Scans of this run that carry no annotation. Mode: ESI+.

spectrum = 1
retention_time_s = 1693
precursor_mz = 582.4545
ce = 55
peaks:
532.4487 ... 100
423.7941 ... 89
77.1081 ... 79
120.1069 ... 77
$$$$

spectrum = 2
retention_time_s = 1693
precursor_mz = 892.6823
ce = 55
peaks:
614.2092 ... 100
671.0401 ... 99
659.8665 ... 81
207.1634 ... 78
150.0599 ... 77
89.1260 ... 75
181.8201 ... 75
$$$$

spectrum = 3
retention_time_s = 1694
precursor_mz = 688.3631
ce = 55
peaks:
283.3238 ... 100
53.0072 ... 99
158.0829 ... 96
136.0871 ... 86
$$$$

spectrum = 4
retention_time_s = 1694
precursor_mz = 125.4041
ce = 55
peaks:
111.2167 ... 100
93.3731 ... 89
65.4422 ... 87
$$$$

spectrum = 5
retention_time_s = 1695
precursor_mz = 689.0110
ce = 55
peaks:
533.9241 ... 100
246.8777 ... 98
425.0144 ... 97
190.1093 ... 96
56.0252 ... 90
69.8933 ... 88
115.9911 ... 85
159.1311 ... 82
$$$$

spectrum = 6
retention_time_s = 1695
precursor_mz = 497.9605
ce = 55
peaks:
419.4443 ... 100
236.0437 ... 99
109.2802 ... 85
193.6077 ... 82
143.6589 ... 81
63.2739 ... 80
83.1541 ... 74
94.9206 ... 73
79.3348 ... 72
50.1231 ... 71
56.3720 ... 70
51.2978 ... 67
52.7651 ... 67
73.3149 ... 67
$$$$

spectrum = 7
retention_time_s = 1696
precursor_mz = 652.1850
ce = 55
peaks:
167.0007 ... 100
275.5388 ... 98
97.1441 ... 89
100.7976 ... 77
80.2718 ... 75
$$$$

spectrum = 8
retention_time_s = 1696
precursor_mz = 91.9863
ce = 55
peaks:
64.9195 ... 100
84.0500 ... 95
61.0691 ... 94
89.9412 ... 94
81.0052 ... 90
75.0658 ... 88
52.9769 ... 86
68.0036 ... 85
65.9042 ... 83
77.9064 ... 82
72.0381 ... 78
53.0725 ... 71
$$$$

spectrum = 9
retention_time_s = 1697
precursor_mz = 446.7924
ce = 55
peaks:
370.4239 ... 100
358.2857 ... 98
368.3109 ... 94
94.1126 ... 94
298.0389 ... 91
116.9998 ... 91
60.0422 ... 76
$$$$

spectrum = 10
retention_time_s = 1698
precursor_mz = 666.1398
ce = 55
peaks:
353.2586 ... 100
620.2654 ... 95
544.2952 ... 92
600.5812 ... 90
606.8998 ... 87
163.0594 ... 78
$$$$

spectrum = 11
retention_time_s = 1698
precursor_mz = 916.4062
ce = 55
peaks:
122.8546 ... 100
584.6436 ... 91
697.7021 ... 88
254.7688 ... 84
347.7607 ... 83
155.9407 ... 71
$$$$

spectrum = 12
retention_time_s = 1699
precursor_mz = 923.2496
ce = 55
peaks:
854.5444 ... 100
497.5081 ... 99
724.0743 ... 97
907.9631 ... 90
94.8930 ... 90
273.8735 ... 84
610.1752 ... 82
$$$$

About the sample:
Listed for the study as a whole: Human (Intestinal bacteria), Mouse (Intestinal bacteria), Bacteroides (B.fragilis and B.thetaiotaomicron)
Acquired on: Thermo Q-Exactive HF
Sample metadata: method: Fmoc-derivatization-LC-HRMS; treatment: 13C-labelled inulin tracer; time: 24 h; material: microbial cells; sample source: Human feces
Project: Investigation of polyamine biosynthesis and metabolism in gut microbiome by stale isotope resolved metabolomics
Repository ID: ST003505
